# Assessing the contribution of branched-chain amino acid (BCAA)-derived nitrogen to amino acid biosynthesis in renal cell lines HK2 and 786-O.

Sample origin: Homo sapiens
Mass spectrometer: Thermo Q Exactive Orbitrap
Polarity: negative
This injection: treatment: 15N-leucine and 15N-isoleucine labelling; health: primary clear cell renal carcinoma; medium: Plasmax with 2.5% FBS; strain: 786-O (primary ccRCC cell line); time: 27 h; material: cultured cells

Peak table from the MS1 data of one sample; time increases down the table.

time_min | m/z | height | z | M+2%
11.37 | 146.965 | 5.3e5 | - | -
11.37 | 208.934 | 5.0e5 | - | -
11.37 | 125.900 | 3.9e5 | - | -
11.37 | 171.006 | 3.5e5 | - | -
11.37 | 124.007 | 3.3e5 | - | -
11.37 | 88.040 | 2.8e5 | - | -
11.37 | 132.867 | 2.1e5 | - | -
11.37 | 210.931 | 2.0e5 | - | -
11.37 | 286.911 | 1.6e5 | - | -
11.37 | 134.864 | 1.4e5 | - | -
11.37 | 170.082 | 9.5e4 | - | -
11.37 | 176.817 | 8.2e4 | - | -
11.37 | 288.908 | 8.1e4 | - | -
11.37 | 274.880 | 5.9e4 | - | -
11.39 | 253.049 | 1.7e5 | - | -
11.39 | 78.959 | 1.1e5 | - | -
11.39 | 300.048 | 1.0e5 | - | -
11.39 | 196.909 | 5.7e4 | - | -
11.41 | 193.034 | 7.8e5 | 1 | -
11.41 | 146.017 | 4.3e5 | 1 | -
11.41 | 98.024 | 2.6e5 | - | -
11.41 | 103.040 | 2.5e5 | - | -
11.41 | 80.916 | 2.0e5 | - | -
11.41 | 142.917 | 1.3e5 | - | -
11.41 | 178.815 | 1.1e5 | - | -
11.41 | 400.867 | 8.5e4 | - | -
11.41 | 394.849 | 6.1e4 | - | -
11.41 | 254.046 | 5.2e4 | - | -
11.43 | 222.764 | 6.9e4 | - | -
11.43 | 280.103 | 6.3e4 | - | -
11.45 | 129.092 | 4.4e5 | - | -
11.45 | 116.035 | 8.7e4 | - | -
11.47 | 95.980 | 4.7e5 | - | -
11.47 | 126.905 | 3.3e5 | - | -
11.47 | 227.936 | 1.4e5 | - | -
11.47 | 258.037 | 1.2e5 | - | -
11.47 | 396.955 | 6.9e4 | - | -
11.49 | 99.008 | 3.6e5 | - | -
11.49 | 166.995 | 1.8e5 | - | -
11.49 | 344.975 | 1.0e5 | - | -
11.51 | 487.099 | 2.4e5 | - | -
11.51 | 80.916 | 1.9e5 | - | -
11.51 | 87.008 | 1.5e5 | - | -
11.51 | 94.982 | 1.4e5 | - | -
11.51 | 349.161 | 1.4e5 | - | -
11.51 | 235.013 | 1.3e5 | - | -
11.51 | 239.016 | 1.1e5 | - | -
11.51 | 179.029 | 1.1e5 | - | -
11.51 | 159.029 | 9.2e4 | - | -
11.51 | 428.025 | 5.5e4 | - | -
11.53 | 134.047 | 4.2e5 | - | -
11.53 | 241.030 | 1.9e5 | - | -
11.53 | 225.061 | 1.7e5 | - | -
11.53 | 145.008 | 1.2e5 | - | -
11.53 | 113.024 | 1.1e5 | - | -
11.53 | 156.066 | 9.1e4 | - | -
11.53 | 223.045 | 6.6e4 | - | -
11.53 | 284.098 | 6.3e4 | - | -
11.53 | 139.022 | 6.3e4 | - | -
11.53 | 259.021 | 6.0e4 | - | -
11.53 | 307.002 | 5.3e4 | - | -
11.53 | 203.067 | 5.3e4 | - | -
11.55 | 102.056 | 4.7e5 | - | -
11.55 | 278.980 | 4.3e5 | 1 | -
11.55 | 125.899 | 3.9e5 | - | -
11.55 | 201.037 | 3.4e5 | - | -
11.55 | 221.011 | 2.8e5 | - | -
11.55 | 124.007 | 2.3e5 | - | -
11.55 | 132.867 | 1.9e5 | - | -
11.55 | 367.104 | 1.3e5 | - | -
11.55 | 239.076 | 1.2e5 | - | -
11.55 | 134.865 | 1.0e5 | - | -
11.55 | 210.931 | 9.5e4 | - | -
11.55 | 245.027 | 9.3e4 | - | -
11.55 | 135.029 | 8.8e4 | - | -
11.55 | 286.911 | 7.5e4 | - | -
11.55 | 183.081 | 5.6e4 | - | -
11.55 | 285.019 | 5.6e4 | - | -
11.55 | 366.108 | 5.3e4 | - | -
11.57 | 168.990 | 6.7e5 | - | -
11.57 | 258.981 | 4.9e5 | 1 | 107
11.57 | 76.970 | 3.0e5 | - | -
11.57 | 429.057 | 2.9e5 | - | -
11.57 | 169.098 | 2.5e5 | 1 | -
11.57 | 239.022 | 2.0e5 | - | -
11.57 | 263.037 | 1.8e5 | - | -
11.57 | 141.019 | 1.5e5 | - | -
11.57 | 316.999 | 1.2e5 | - | -
11.57 | 257.033 | 9.8e4 | - | -
11.57 | 219.048 | 8.0e4 | - | -
11.57 | 246.967 | 6.8e4 | - | -
11.57 | 152.002 | 6.5e4 | - | -
11.57 | 214.070 | 6.1e4 | - | -
11.57 | 298.989 | 6.0e4 | - | -
11.57 | 144.996 | 5.2e4 | - | -
11.60 | 125.024 | 2.2e5 | - | -
11.60 | 80.916 | 1.9e5 | - | -
11.60 | 283.029 | 1.3e5 | - | -
11.60 | 294.178 | 8.9e4 | - | -
11.60 | 179.042 | 7.9e4 | - | -
11.60 | 473.238 | 6.6e4 | - | -
11.60 | 201.076 | 5.7e4 | - | -
11.62 | 417.187 | 3.4e5 | 1 | -
11.62 | 238.127 | 2.2e5 | - | -
11.62 | 188.092 | 2.0e5 | - | -
11.62 | 179.081 | 1.5e5 | - | -
11.62 | 177.040 | 1.0e5 | - | -
11.62 | 346.055 | 9.9e4 | - | -
11.62 | 396.114 | 9.1e4 | - | -
11.62 | 673.017 | 5.9e4 | - | -
11.64 | 650.037 | 2.9e5 | 1 | -
11.64 | 160.024 | 1.0e5 | - | -
11.64 | 213.984 | 8.2e4 | - | -
11.64 | 639.044 | 7.2e4 | 2 | -
11.64 | 265.147 | 6.8e4 | - | -
11.64 | 628.553 | 6.5e4 | - | -
11.64 | 118.918 | 6.2e4 | - | -
11.64 | 127.040 | 6.0e4 | - | -
11.64 | 710.046 | 6.0e4 | - | -
11.64 | 236.952 | 5.6e4 | - | -
11.66 | 293.175 | 3.7e5 | - | -
11.66 | 102.056 | 3.7e5 | - | -
11.66 | 142.980 | 1.2e5 | - | -
11.66 | 411.088 | 1.0e5 | - | -
11.66 | 210.028 | 9.6e4 | - | -
11.66 | 397.265 | 8.7e4 | - | -
11.66 | 644.019 | 8.1e4 | - | -
11.66 | 182.996 | 6.3e4 | - | -
11.68 | 672.019 | 1.3e5 | - | -
11.70 | 126.905 | 2.8e5 | - | -
11.70 | 94.993 | 1.4e5 | - | -
11.70 | 238.108 | 6.3e4 | - | -
11.72 | 116.934 | 5.4e4 | - | -
11.74 | 96.977 | 3.4e5 | - | -
11.74 | 117.928 | 2.2e5 | - | -
11.74 | 78.919 | 2.1e5 | - | -
11.74 | 116.959 | 8.2e4 | - | -
11.74 | 273.037 | 7.3e4 | - | -
11.74 | 172.949 | 6.8e4 | - | -
11.74 | 118.926 | 6.3e4 | - | -
11.76 | 123.902 | 7.7e5 | - | -
11.76 | 105.936 | 7.1e5 | - | -
11.76 | 233.923 | 2.5e5 | 1 | -
11.76 | 310.901 | 2.5e5 | - | -
11.76 | 234.921 | 1.9e5 | - | -
11.76 | 252.883 | 1.8e5 | - | -
11.76 | 143.915 | 1.0e5 | - | -
11.76 | 132.923 | 9.9e4 | - | -
11.76 | 172.950 | 7.3e4 | - | -
11.76 | 314.930 | 6.3e4 | - | -
11.76 | 172.965 | 5.4e4 | - | -
11.78 | 84.009 | 6.2e5 | - | -
11.78 | 195.905 | 5.7e5 | - | -
11.78 | 95.980 | 5.0e5 | - | -
11.78 | 613.138 | 3.9e5 | 1 | 10
11.78 | 144.975 | 3.5e5 | - | -
11.78 | 222.914 | 1.6e5 | - | -
11.78 | 196.902 | 1.6e5 | - | -
11.78 | 292.891 | 1.5e5 | - | -
11.78 | 172.951 | 6.9e4 | - | -
11.78 | 181.014 | 6.3e4 | - | -
11.78 | 391.907 | 5.4e4 | - | -
11.81 | 76.970 | 3.3e5 | - | -
11.81 | 184.967 | 1.8e5 | - | -
11.81 | 122.967 | 1.5e5 | - | -
11.81 | 140.919 | 9.9e4 | - | -
11.81 | 206.949 | 7.7e4 | - | -
11.81 | 134.894 | 5.9e4 | - | -
11.83 | 146.965 | 5.2e5 | - | -
11.83 | 80.917 | 2.2e5 | - | -
11.83 | 229.011 | 1.6e5 | - | -
11.83 | 350.859 | 1.4e5 | - | -
11.83 | 114.934 | 1.1e5 | - | -
11.83 | 274.880 | 7.6e4 | - | -
11.83 | 332.858 | 7.1e4 | - | -
11.83 | 180.812 | 5.5e4 | - | -
11.85 | 192.911 | 1.8e5 | - | -
11.85 | 94.983 | 9.1e4 | - | -
11.85 | 101.981 | 8.1e4 | - | -
11.85 | 94.971 | 5.5e4 | - | -
11.87 | 121.029 | 7.7e5 | - | -
11.87 | 273.882 | 1.9e5 | - | -
11.87 | 262.907 | 1.7e5 | - | -
11.87 | 394.850 | 9.9e4 | - | -
11.87 | 134.961 | 8.6e4 | - | -
11.89 | 162.959 | 3.0e5 | - | -
11.89 | 125.900 | 2.1e5 | - | -
11.89 | 334.895 | 2.0e5 | - | -
11.89 | 94.993 | 1.3e5 | - | -
11.89 | 268.923 | 7.8e4 | - | -
11.89 | 330.860 | 6.4e4 | - | -
11.91 | 400.867 | 1.6e5 | - | -
11.93 | 228.931 | 4.1e5 | - | -
11.93 | 144.975 | 3.9e5 | - | -
11.93 | 434.842 | 5.6e4 | - | -
11.93 | 219.102 | 5.4e4 | - | -
11.95 | 156.942 | 3.2e5 | - | -
11.95 | 188.939 | 1.7e5 | - | -
11.95 | 312.913 | 8.3e4 | - | -
11.95 | 440.859 | 6.1e4 | - | -
11.98 | 133.010 | 6.8e5 | - | -
11.98 | 217.991 | 2.9e5 | - | -
11.98 | 294.903 | 1.7e5 | - | -
11.98 | 328.878 | 1.6e5 | - | -
11.98 | 133.032 | 1.2e5 | - | -
11.98 | 121.065 | 6.3e4 | - | -
11.98 | 260.960 | 5.6e4 | - | -
12.00 | 133.006 | 1.6e5 | - | -
12.00 | 261.108 | 1.4e5 | - | -
12.00 | 133.001 | 1.4e5 | - | -
12.00 | 133.056 | 1.3e5 | - | -
12.00 | 133.023 | 1.3e5 | - | -
12.00 | 219.186 | 8.4e4 | - | -
12.00 | 262.105 | 7.3e4 | - | -
12.00 | 172.142 | 7.0e4 | - | -
12.00 | 114.991 | 5.6e4 | - | -
12.00 | 454.570 | 5.6e4 | - | -
12.00 | 194.988 | 5.4e4 | - | -
12.02 | 154.996 | 1.8e5 | - | -
12.02 | 78.959 | 1.3e5 | - | -
12.02 | 236.987 | 1.3e5 | - | -
12.02 | 166.957 | 1.1e5 | - | -
12.02 | 330.879 | 7.5e4 | - | -
12.04 | 89.024 | 7.7e5 | - | -
12.04 | 125.900 | 2.1e5 | - | -
12.04 | 264.908 | 9.6e4 | - | -
12.06 | 384.956 | 3.3e5 | 1 | -
12.06 | 289.017 | 3.0e5 | - | -
12.06 | 215.936 | 2.0e5 | - | -
12.06 | 94.993 | 1.5e5 | - | -
12.06 | 224.915 | 1.3e5 | - | -
12.06 | 462.932 | 1.2e5 | - | -
12.06 | 91.040 | 8.8e4 | - | -
12.06 | 306.978 | 8.3e4 | - | -
12.06 | 300.884 | 8.2e4 | - | -
12.06 | 258.890 | 5.9e4 | - | -
12.06 | 221.946 | 5.6e4 | - | -
12.08 | 133.028 | 3.3e5 | - | -
12.08 | 331.947 | 3.2e5 | - | -
12.08 | 232.939 | 2.5e5 | - | -
12.08 | 275.021 | 2.3e5 | - | -
12.08 | 308.991 | 2.2e5 | - | -
12.08 | 260.891 | 1.3e5 | - | -
12.08 | 314.964 | 1.0e5 | - | -
12.08 | 274.024 | 7.2e4 | - | -
12.08 | 478.826 | 6.0e4 | - | -
12.08 | 222.764 | 5.9e4 | - | -
12.10 | 352.849 | 9.7e4 | - | -
12.10 | 330.901 | 6.5e4 | - | -
12.10 | 358.868 | 6.4e4 | - | -
12.10 | 243.041 | 5.7e4 | - | -
12.12 | 274.871 | 3.0e5 | - | -
12.12 | 272.947 | 2.7e5 | - | -
12.12 | 158.943 | 2.2e5 | - | -
12.12 | 308.967 | 2.0e5 | - | -
12.12 | 182.996 | 1.9e5 | - | -
12.12 | 140.011 | 1.4e5 | - | -
12.12 | 169.065 | 1.2e5 | - | -
12.12 | 240.017 | 1.1e5 | - | -
12.12 | 168.033 | 1.0e5 | - | -
12.12 | 456.845 | 1.0e5 | - | -
12.12 | 576.803 | 9.3e4 | - | -
12.12 | 163.024 | 5.8e4 | - | -
12.15 | 230.990 | 7.7e5 | - | -
12.15 | 103.999 | 5.3e5 | - | -
12.15 | 96.977 | 2.5e5 | - | -
12.15 | 232.978 | 1.2e5 | - | -
12.15 | 319.036 | 1.1e5 | - | -
12.15 | 352.913 | 7.8e4 | - | -
12.15 | 124.007 | 6.0e4 | - | -
12.17 | 172.024 | 2.0e5 | - | -
12.17 | 195.991 | 1.7e5 | - | -
12.17 | 238.976 | 7.4e4 | - | -
12.17 | 216.980 | 6.5e4 | - | -
12.17 | 93.018 | 5.3e4 | - | -
12.19 | 259.021 | 3.4e5 | - | -
12.19 | 230.963 | 1.2e5 | - | -
12.19 | 526.822 | 6.4e4 | - | -
12.21 | 356.998 | 1.6e5 | - | -
12.21 | 454.837 | 1.2e5 | - | -
12.21 | 196.887 | 8.4e4 | - | -
12.21 | 216.915 | 7.7e4 | - | -
12.21 | 256.235 | 7.3e4 | - | -
12.21 | 110.024 | 6.7e4 | - | -
12.23 | 332.890 | 1.1e5 | - | -
12.23 | 196.928 | 9.8e4 | - | -
12.23 | 335.100 | 8.5e4 | - | -
12.23 | 315.878 | 6.9e4 | - | -
12.23 | 642.788 | 6.7e4 | - | -
12.23 | 346.055 | 5.8e4 | - | -
12.23 | 164.956 | 5.6e4 | - | -
12.25 | 236.902 | 6.2e5 | - | -
12.25 | 432.855 | 1.4e5 | - | -
12.25 | 237.984 | 1.3e5 | - | -
12.25 | 194.973 | 1.1e5 | - | -
12.25 | 374.845 | 1.1e5 | - | -
12.25 | 272.923 | 8.6e4 | - | -
12.25 | 89.042 | 5.8e4 | - | -
12.25 | 284.267 | 5.4e4 | - | -
12.27 | 136.961 | 7.1e5 | - | -
12.27 | 152.926 | 6.9e5 | - | -
12.27 | 168.980 | 6.1e5 | - | -
12.27 | 196.950 | 6.0e5 | - | -
12.27 | 129.092 | 5.4e5 | - | -
12.27 | 180.951 | 3.6e5 | - | -
12.27 | 510.858 | 3.5e5 | - | -
12.27 | 180.899 | 1.6e5 | - | -
12.27 | 255.912 | 1.5e5 | - | -
12.27 | 632.779 | 1.3e5 | - | -
12.27 | 256.909 | 1.2e5 | - | -
12.27 | 219.163 | 9.9e4 | - | -
12.27 | 189.051 | 9.5e4 | - | -
12.27 | 189.003 | 8.5e4 | - | -
12.27 | 392.856 | 8.2e4 | - | -
12.27 | 264.159 | 7.9e4 | - | -
12.27 | 624.799 | 6.9e4 | - | -
12.27 | 406.033 | 6.1e4 | - | -
12.27 | 646.782 | 5.5e4 | - | -
12.29 | 123.902 | 7.3e5 | - | -
12.29 | 138.019 | 7.1e5 | - | -
12.29 | 414.845 | 5.8e5 | 1 | -
12.29 | 198.917 | 4.1e5 | - | -
12.29 | 445.052 | 3.6e5 | 1 | -
12.29 | 610.798 | 2.9e5 | - | -
12.29 | 488.876 | 2.9e5 | - | -
12.29 | 178.939 | 2.8e5 | - | -
12.29 | 630.817 | 2.6e5 | - | -
12.29 | 180.980 | 2.5e5 | - | -
12.29 | 125.900 | 2.1e5 | - | -
12.29 | 534.803 | 1.7e5 | - | -
12.29 | 608.835 | 1.6e5 | - | -
12.29 | 352.889 | 1.6e5 | - | -
12.29 | 149.096 | 1.2e5 | - | -
12.29 | 135.970 | 9.8e4 | - | -
12.29 | 100.040 | 7.3e4 | - | -
12.31 | 97.973 | 1.5e5 | - | -
12.31 | 142.050 | 7.9e4 | - | -
12.31 | 133.086 | 7.4e4 | - | -
12.31 | 116.934 | 5.9e4 | - | -
12.31 | 176.019 | 5.4e4 | - | -
12.33 | 314.879 | 7.8e5 | - | -
12.33 | 394.845 | 3.0e5 | - | -
12.33 | 294.926 | 2.3e5 | - | -
12.33 | 175.946 | 2.1e5 | - | -
12.33 | 80.965 | 1.8e5 | - | -
12.33 | 194.919 | 1.1e5 | - | -
12.33 | 356.860 | 1.1e5 | - | -
12.33 | 276.894 | 1.0e5 | - | -
12.33 | 96.995 | 1.0e5 | - | -
12.33 | 185.901 | 9.7e4 | - | -
12.33 | 474.811 | 9.2e4 | - | -
12.33 | 91.040 | 8.3e4 | - | -
12.33 | 176.950 | 8.1e4 | - | -
12.33 | 176.911 | 6.8e4 | - | -
12.33 | 436.826 | 6.4e4 | - | -
12.33 | 294.905 | 6.3e4 | - | -
12.33 | 256.916 | 6.0e4 | - | -
12.33 | 414.885 | 5.7e4 | - | -
12.35 | 96.972 | 5.6e5 | - | -
12.35 | 234.913 | 3.0e5 | - | -
12.35 | 176.943 | 1.7e5 | - | -
12.35 | 535.035 | 1.0e5 | - | -
12.35 | 96.956 | 8.7e4 | - | -
12.35 | 157.050 | 6.6e4 | - | -
12.35 | 730.756 | 6.6e4 | - | -
12.35 | 268.915 | 6.1e4 | - | -
12.35 | 187.900 | 5.9e4 | - | -
12.35 | 293.927 | 5.8e4 | - | -
12.38 | 98.973 | 6.6e5 | - | -
12.38 | 96.978 | 3.2e5 | - | -
12.38 | 427.017 | 2.8e5 | - | -
12.38 | 214.968 | 2.6e5 | - | -
12.38 | 136.949 | 1.8e5 | - | -
12.38 | 294.871 | 1.8e5 | - | -
12.38 | 194.915 | 1.1e5 | - | -
12.38 | 249.170 | 9.6e4 | - | -
12.38 | 177.091 | 9.5e4 | - | -
12.40 | 266.967 | 6.0e5 | - | -
12.40 | 176.927 | 2.2e5 | - | -
12.40 | 308.056 | 1.5e5 | - | -
12.40 | 680.786 | 8.9e4 | - | -
12.40 | 586.852 | 5.7e4 | - | -
12.42 | 201.975 | 9.5e4 | - | -
12.42 | 266.957 | 8.7e4 | - | -
12.42 | 296.868 | 7.4e4 | - | -
12.42 | 86.024 | 7.0e4 | - | -
12.42 | 241.011 | 7.0e4 | - | -
12.42 | 176.960 | 6.6e4 | - | -
12.44 | 84.009 | 6.9e5 | - | -
12.44 | 123.902 | 6.5e5 | - | -
12.44 | 532.840 | 3.5e5 | - | -
12.44 | 282.019 | 2.6e5 | 2 | -
12.44 | 232.893 | 1.7e5 | - | -
12.44 | 234.157 | 9.4e4 | - | -
12.44 | 330.869 | 8.9e4 | - | -
12.44 | 338.988 | 8.5e4 | - | -
12.44 | 428.845 | 7.6e4 | - | -
12.44 | 663.022 | 7.3e4 | - | -
12.44 | 706.810 | 7.3e4 | - | -
12.44 | 364.943 | 6.8e4 | - | -
